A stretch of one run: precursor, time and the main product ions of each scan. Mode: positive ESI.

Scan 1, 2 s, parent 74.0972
Peak m/z height
1 56.050 11
2 57.034 3
3 57.054 1
4 58.030 3
5 74.097 100

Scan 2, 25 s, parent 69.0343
Peak m/z height
1 53.003 14
2 53.998 1
3 69.034 100

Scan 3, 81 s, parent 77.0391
Peak m/z height
1 50.016 48
2 51.024 100
3 52.027 6
4 53.040 12
5 54.674 5
6 77.039 69

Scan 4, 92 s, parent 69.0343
Peak m/z height
1 53.003 16
2 53.998 1
3 54.007 1
4 69.034 100

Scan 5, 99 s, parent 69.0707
Peak m/z height
1 53.003 100
2 53.998 4
3 54.007 5
4 69.071 15

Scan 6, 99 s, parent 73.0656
Peak m/z height
1 53.003 6
2 53.040 5
3 55.019 4
4 55.055 100
5 56.050 57
6 56.058 13
7 57.034 11
8 58.042 3
9 73.066 77

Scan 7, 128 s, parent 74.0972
Peak m/z height
1 56.050 37
2 57.034 9
3 57.054 3
4 58.030 4
5 58.066 6
6 74.097 100

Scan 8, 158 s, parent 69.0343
Peak m/z height
1 53.003 16
2 53.998 1
3 54.007 1
4 69.034 100

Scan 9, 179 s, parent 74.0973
Peak m/z height
1 56.050 31
2 57.034 9
3 57.054 2
4 58.030 4
5 58.066 4
6 74.097 100

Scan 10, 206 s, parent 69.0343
Peak m/z height
1 53.003 18
2 53.999 1
3 69.034 100

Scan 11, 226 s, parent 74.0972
Peak m/z height
1 56.050 26
2 57.034 6
3 57.054 1
4 58.030 4
5 58.066 2
6 74.097 100

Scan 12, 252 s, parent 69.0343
Peak m/z height
1 53.003 20
2 54.007 1
3 69.034 100

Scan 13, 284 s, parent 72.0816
Peak m/z height
1 53.040 2
2 55.055 51
3 56.050 4
4 56.059 4
5 57.058 24
6 72.082 100

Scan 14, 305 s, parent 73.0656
Peak m/z height
1 53.003 2
2 55.055 6
3 56.050 21
4 57.034 6
5 73.066 100

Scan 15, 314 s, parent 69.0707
Peak m/z height
1 53.003 100
2 53.998 5
3 54.007 5
4 69.071 15

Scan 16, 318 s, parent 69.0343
Peak m/z height
1 53.003 21
2 53.998 1
3 54.006 1
4 69.034 100

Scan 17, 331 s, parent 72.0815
Peak m/z height
1 53.003 3
2 53.040 5
3 55.055 100
4 57.058 9
5 58.042 2
6 72.082 53

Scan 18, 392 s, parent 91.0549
Peak m/z height
1 65.039 11
2 66.043 1
3 91.055 100

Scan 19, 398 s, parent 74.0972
Peak m/z height
1 56.050 25
2 57.034 7
3 58.030 3
4 58.066 2
5 74.097 100

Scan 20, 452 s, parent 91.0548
Peak m/z height
1 65.039 11
2 66.043 1
3 91.055 100

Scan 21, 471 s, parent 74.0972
Peak m/z height
1 56.050 33
2 57.034 8
3 57.054 2
4 58.030 3
5 58.066 3
6 74.097 100

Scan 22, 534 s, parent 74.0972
Peak m/z height
1 56.050 17
2 57.034 4
3 57.054 1
4 58.030 2
5 58.066 1
6 74.097 100

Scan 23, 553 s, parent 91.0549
Peak m/z height
1 65.039 10
2 66.043 1
3 91.055 100

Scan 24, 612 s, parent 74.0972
Peak m/z height
1 56.050 17
2 57.034 4
3 57.046 1
4 57.054 1
5 58.030 2
6 74.097 100

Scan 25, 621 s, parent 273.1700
Peak m/z height
1 67.055 72
2 69.071 86
3 71.050 74
4 79.055 54
5 81.071 70
6 85.029 35
7 85.066 100
8 86.097 55
9 91.055 41
10 93.071 53
11 95.086 65
12 97.066 47
13 105.070 52
14 107.050 84
15 107.086 51
16 109.102 36
17 111.045 40
18 111.081 45
19 113.060 41
20 119.086 50
21 121.065 54
22 125.097 50
23 129.055 37
24 131.086 46
25 133.065 75
26 159.117 61
27 173.132 35
28 177.128 34
29 195.139 70
30 213.092 47
31 219.139 63
32 237.149 75
33 238.181 35
34 241.086 42
35 255.160 68
36 256.191 90

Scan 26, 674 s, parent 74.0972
Peak m/z height
1 56.050 16
2 57.034 4
3 57.054 1
4 58.030 2
5 74.097 100

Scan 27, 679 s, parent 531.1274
Peak m/z height
1 107.050 14
2 263.032 9
3 264.037 1
4 425.085 3
5 531.128 100

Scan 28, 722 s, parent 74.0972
Peak m/z height
1 56.050 16
2 57.034 4
3 57.046 1
4 57.054 1
5 58.030 2
6 58.066 1
7 74.097 100

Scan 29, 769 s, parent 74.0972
Peak m/z height
1 56.050 12
2 57.034 4
3 57.054 1
4 58.029 2
5 74.097 100

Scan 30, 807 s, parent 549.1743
Peak m/z height
1 69.044 8
2 107.050 10
3 133.917 7
4 137.060 13
5 147.044 28
6 167.071 12
7 175.997 8
8 344.998 9
9 388.086 13
10 549.171 100

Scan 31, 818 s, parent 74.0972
Peak m/z height
1 56.050 15
2 57.034 4
3 57.054 1
4 58.030 1
5 74.097 100

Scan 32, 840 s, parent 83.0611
Peak m/z height
1 55.055 13
2 56.050 21
3 83.061 100

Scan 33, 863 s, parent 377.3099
Peak m/z height
1 56.050 29
2 60.045 48
3 67.055 48
4 81.070 52
5 87.044 33
6 93.071 44
7 95.086 49
8 97.065 45
9 106.050 51
10 107.087 32
11 115.054 26
12 121.991 26
13 133.101 26
14 137.061 34
15 273.187 61
16 279.156 38
17 315.213 53
18 360.217 100
19 360.256 42

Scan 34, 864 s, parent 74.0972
Peak m/z height
1 56.050 14
2 57.034 3
3 57.046 1
4 57.054 1
5 58.030 2
6 74.097 100

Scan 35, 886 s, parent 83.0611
Peak m/z height
1 52.916 1
2 55.055 10
3 56.050 17
4 83.061 100

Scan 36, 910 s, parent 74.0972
Peak m/z height
1 56.050 13
2 57.034 4
3 57.054 1
4 58.030 2
5 74.097 100

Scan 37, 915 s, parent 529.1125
Peak m/z height
1 50.983 5
2 81.034 6
3 94.962 7
4 95.086 9
5 98.097 12
6 107.050 12
7 349.272 10
8 367.208 8
9 529.110 100

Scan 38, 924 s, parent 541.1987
Peak m/z height
1 171.057 3
2 283.111 2
3 301.120 100
4 302.123 14
5 541.197 33

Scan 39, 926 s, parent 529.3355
Peak m/z height
1 58.066 1
2 73.029 2
3 78.094 1
4 85.019 2
5 97.004 1
6 107.050 2
7 254.968 2
8 438.532 2
9 510.539 2
10 529.336 100

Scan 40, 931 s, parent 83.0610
Peak m/z height
1 55.055 12
2 56.050 20
3 83.061 100

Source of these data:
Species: Cyrtopodium glutiniferum
MS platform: Q Exactive Plus
Preparation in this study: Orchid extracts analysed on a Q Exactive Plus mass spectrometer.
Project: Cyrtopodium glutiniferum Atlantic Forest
